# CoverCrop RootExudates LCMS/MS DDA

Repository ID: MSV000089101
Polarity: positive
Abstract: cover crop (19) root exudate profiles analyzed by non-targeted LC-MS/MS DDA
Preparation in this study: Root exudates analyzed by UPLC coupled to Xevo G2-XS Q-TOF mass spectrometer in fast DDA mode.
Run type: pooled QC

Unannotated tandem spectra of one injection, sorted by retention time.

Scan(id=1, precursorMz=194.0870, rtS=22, ms2=[(79.0555,10),(107.0500,100),(108.0505,10),(108.0580,5),(135.0413,58),(135.0515,37),(135.0916,5),(136.0535,11),(140.9587,5),(150.1232,4)])

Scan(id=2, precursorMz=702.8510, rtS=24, ms2=[(226.9499,100),(294.9384,10),(294.9490,13),(295.0342,7),(362.9281,55),(362.9403,14),(362.9937,7),(369.1619,7),(430.9120,49),(549.9027,7)])

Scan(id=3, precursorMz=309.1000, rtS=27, ms2=[(130.0504,32),(130.0576,25),(148.0672,10),(209.8742,100),(210.9259,10),(221.9082,10),(226.9274,13),(250.8994,80),(250.9138,19),(251.9091,11)])

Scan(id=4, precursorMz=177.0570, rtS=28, ms2=[(58.0681,6),(61.0495,6),(72.0449,100),(73.0513,15),(84.9639,6),(88.9841,9),(91.0526,23),(91.0581,37),(119.0377,6),(119.0556,13)])

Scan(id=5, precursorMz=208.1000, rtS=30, ms2=[(84.9558,27),(84.9603,100),(103.0554,16),(105.0695,15),(107.0510,83),(121.0627,10),(124.0914,14),(149.0579,20),(149.0709,8),(150.0634,20)])

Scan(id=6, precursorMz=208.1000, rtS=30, ms2=[(84.9605,100),(88.9758,6),(99.0854,5),(104.9688,18),(105.0338,6),(107.0445,6),(107.0544,16),(121.0588,6),(138.9640,16),(190.9899,6)])

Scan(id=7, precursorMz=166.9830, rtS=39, ms2=[(78.0441,5),(79.0584,4),(84.9576,54),(84.9623,100),(84.9702,17),(85.9628,4),(87.0127,4),(92.9439,4),(94.9639,4),(107.0849,10)])

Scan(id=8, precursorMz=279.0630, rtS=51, ms2=[(173.0571,1),(201.0474,100),(202.0464,6),(202.0579,3)])

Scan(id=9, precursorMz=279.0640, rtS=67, ms2=[(173.0468,1),(173.0586,3),(201.0466,100),(201.0675,2),(202.0497,14),(202.8642,1),(234.8367,1)])

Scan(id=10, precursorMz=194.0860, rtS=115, ms2=[(107.0494,100),(107.0567,21),(108.0541,6),(134.9934,4),(135.0430,45),(135.0544,10),(136.1119,5),(140.9586,7),(148.0614,4),(177.0509,4)])

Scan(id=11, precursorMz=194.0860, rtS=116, ms2=[(67.0613,4),(77.0423,8),(102.9530,5),(107.0501,100),(107.0582,27),(135.0419,66),(135.0517,27),(136.0505,5),(149.0596,5),(166.0623,4)])

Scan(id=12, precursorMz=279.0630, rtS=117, ms2=[(171.0414,1),(173.0480,1),(173.0585,3),(201.0458,100),(202.0455,2),(202.0580,11)])

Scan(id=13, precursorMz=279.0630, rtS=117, ms2=[(133.0213,1),(171.0430,2),(173.0543,6),(201.0466,100),(202.0471,3),(202.0562,3)])

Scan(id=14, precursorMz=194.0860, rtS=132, ms2=[(79.0591,23),(107.0455,15),(107.0506,48),(108.0627,5),(112.0040,6),(135.0019,11),(135.0461,100),(135.0596,14),(136.0493,10),(178.0448,9)])

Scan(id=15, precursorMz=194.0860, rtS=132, ms2=[(93.9001,5),(107.0496,55),(108.0499,4),(108.0572,8),(109.9720,6),(118.9595,5),(135.0445,100),(135.0994,8),(148.0839,5),(167.0947,10)])

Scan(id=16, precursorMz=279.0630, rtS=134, ms2=[(173.0556,2),(201.0467,100),(201.0560,25),(202.0511,8)])

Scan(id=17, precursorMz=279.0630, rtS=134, ms2=[(201.0481,100),(202.0443,4),(202.0521,13)])

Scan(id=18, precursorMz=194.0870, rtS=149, ms2=[(70.9841,4),(71.9496,5),(106.0667,5),(107.0496,46),(108.0498,9),(110.9678,6),(133.0270,5),(135.0461,100),(135.0561,16),(179.0387,5)])

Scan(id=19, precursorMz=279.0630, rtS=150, ms2=[(173.0506,6),(174.0588,1),(193.0259,1),(201.0466,100),(202.0535,13),(208.7531,1)])

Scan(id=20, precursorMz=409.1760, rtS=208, ms2=[(90.9709,5),(158.9601,5),(251.0586,5),(265.0982,5),(285.8788,7),(345.9813,6),(391.1964,100),(392.1919,11)])

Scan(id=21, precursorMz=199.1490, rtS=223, ms2=[(71.9317,12),(72.9426,26),(72.9842,21),(89.9402,14),(96.9590,11),(96.9641,16),(96.9705,17),(116.9776,100),(124.8984,18),(139.9656,10)])

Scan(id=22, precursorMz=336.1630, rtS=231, ms2=[(124.0922,59),(169.0379,86),(169.0540,63),(211.0142,53),(229.1374,34),(230.1419,89),(231.8648,98),(233.1249,56),(258.9089,100),(307.1481,41)])

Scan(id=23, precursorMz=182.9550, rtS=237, ms2=[(56.9440,10),(67.0585,6),(93.0703,6),(96.0393,11),(97.9711,100),(100.9297,15),(105.0700,6),(142.9133,8),(143.0811,9),(167.0928,8)])

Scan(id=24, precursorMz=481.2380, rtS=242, ms2=[(230.8685,76),(250.8719,57),(308.9172,59),(314.3848,95),(342.0244,81),(387.1839,76),(391.0159,62),(401.7319,100),(421.0007,65),(422.2168,62)])

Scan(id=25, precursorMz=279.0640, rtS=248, ms2=[(171.0390,2),(173.0511,5),(183.0383,2),(193.0667,1),(201.0473,100),(202.0488,6)])

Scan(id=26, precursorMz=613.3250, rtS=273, ms2=[(295.1332,5),(334.7403,4),(341.8315,4),(386.9921,6),(421.0652,4),(441.0909,4),(442.7053,10),(456.0445,5),(530.8228,5),(613.3317,100)])

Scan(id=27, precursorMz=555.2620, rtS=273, ms2=[(140.9892,59),(255.0613,100),(273.1100,62),(381.0383,62),(396.9459,53),(429.0827,85),(454.9507,65),(476.7865,56),(495.0752,74),(496.8731,59)])

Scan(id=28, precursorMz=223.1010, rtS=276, ms2=[(95.0576,20),(96.9402,13),(97.9687,100),(100.9348,12),(109.0548,9),(109.1052,10),(137.9633,15),(139.0307,10),(141.9323,12),(215.1557,11)])

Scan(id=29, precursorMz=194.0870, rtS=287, ms2=[(70.9834,25),(79.0560,6),(91.0520,18),(107.0487,100),(111.9766,6),(125.0608,7),(135.0416,28),(135.0506,16),(143.8655,12),(168.0708,6)])

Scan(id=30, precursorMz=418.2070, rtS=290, ms2=[(135.0814,100),(202.8978,24),(212.0820,41),(227.1817,38),(242.1203,26),(259.8657,20),(332.8042,20),(377.2231,48),(400.2238,43),(400.2551,20)])
